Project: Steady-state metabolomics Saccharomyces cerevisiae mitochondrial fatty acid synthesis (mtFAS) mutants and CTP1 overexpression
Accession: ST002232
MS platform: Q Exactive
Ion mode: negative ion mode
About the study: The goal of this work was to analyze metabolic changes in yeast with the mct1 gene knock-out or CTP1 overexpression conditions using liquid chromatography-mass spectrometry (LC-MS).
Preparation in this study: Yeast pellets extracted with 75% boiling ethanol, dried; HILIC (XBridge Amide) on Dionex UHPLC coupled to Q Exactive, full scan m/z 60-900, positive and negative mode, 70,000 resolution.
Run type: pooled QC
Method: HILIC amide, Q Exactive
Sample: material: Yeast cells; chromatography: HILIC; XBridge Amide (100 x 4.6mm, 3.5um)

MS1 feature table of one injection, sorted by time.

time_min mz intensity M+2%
5.84 209.083 1.2e6 -
5.84 168.057 1.1e6 -
5.84 124.056 1.0e6 -
5.85 302.066 1.6e6 -
5.85 173.072 1.5e6 -
5.85 128.026 1.2e6 -
5.85 168.032 1.2e6 -
5.85 225.078 1.1e6 -
5.86 115.031 5.3e6 -
5.86 215.094 1.8e6 -
5.86 269.116 1.4e6 -
5.86 167.037 1.3e6 -
5.86 145.060 1.2e6 -
5.86 254.105 1.1e6 -
5.86 114.010 1.0e6 -
5.86 227.094 9.9e5 -
5.86 184.071 9.8e5 -
5.87 142.041 6.4e6 -
5.87 82.030 5.4e6 -
5.87 201.078 4.8e6 -
5.87 174.067 4.2e6 -
5.87 141.021 3.9e6 -
5.87 195.068 3.0e6 -
5.87 129.046 2.4e6 -
5.87 117.046 2.3e6 -
5.87 118.005 2.1e6 -
5.87 129.034 1.9e6 -
5.87 119.049 1.8e6 -
5.87 131.062 1.8e6 -
5.87 244.084 1.7e6 -
5.87 154.041 1.7e6 -
5.87 186.067 1.6e6 -
5.87 103.018 1.5e6 -
5.87 140.026 1.3e6 -
5.87 424.247 1.3e6 -
5.87 106.018 1.0e6 -
5.87 82.041 4.4e6 -
5.87 190.062 2.3e6 -
5.87 151.052 2.0e6 -
5.87 139.052 1.8e6 -
5.87 187.099 1.3e6 -
5.87 199.099 1.2e6 -
5.87 163.052 1.0e6 -
5.87 279.100 9.6e5 -
5.88 149.055 1.3e6 -
5.88 231.089 1.1e6 -
5.88 164.083 2.1e6 -
5.89 242.105 2.2e6 -
5.89 188.083 1.4e6 -
5.89 192.078 1.2e6 -
5.89 145.041 1.2e6 -
5.89 238.110 1.1e6 -
5.89 149.072 9.5e5 -
5.89 176.083 2.2e6 -
5.91 230.068 2.1e6 -
5.91 282.111 2.0e6 -
5.91 227.069 1.9e6 -
5.91 294.111 1.7e6 -
5.91 238.073 1.6e6 -
5.91 268.095 1.6e6 -
5.91 216.053 1.4e6 -
5.91 240.100 1.4e6 -
5.91 271.095 1.4e6 -
5.91 258.100 1.4e6 -
5.91 229.073 1.4e6 -
5.91 256.084 1.3e6 -
5.91 296.126 1.3e6 -
5.91 298.106 1.2e6 -
5.91 154.062 1.2e6 -
5.91 308.127 1.1e6 -
5.91 113.036 1.1e6 -
5.91 285.111 1.1e6 -
5.91 270.100 1.1e6 -
5.91 310.106 1.1e6 -
5.91 252.089 1.0e6 -
5.91 297.111 1.0e6 -
5.91 207.089 1.0e6 -
5.91 283.095 1.0e6 -
5.91 269.079 9.7e5 -
5.91 306.111 9.7e5 -
5.91 184.052 9.4e5 -
5.91 82.041 4.2e6 -
5.91 135.057 3.7e6 -
5.91 147.057 2.1e6 -
5.91 180.078 1.5e6 -
5.91 219.089 1.4e6 -
5.92 136.892 2.8e6 -
5.95 133.052 6.6e6 -
5.95 82.041 3.0e6 -
5.95 81.046 2.8e6 -
5.95 103.018 1.1e6 -
5.97 133.052 5.5e6 -
5.97 134.048 4.9e6 -
5.97 82.030 4.7e6 -
5.97 96.960 4.2e6 -
5.97 81.046 2.7e6 -
5.97 94.030 1.7e6 -
5.99 98.025 2.8e6 -
5.99 133.052 4.4e6 -
5.99 110.036 2.7e6 -
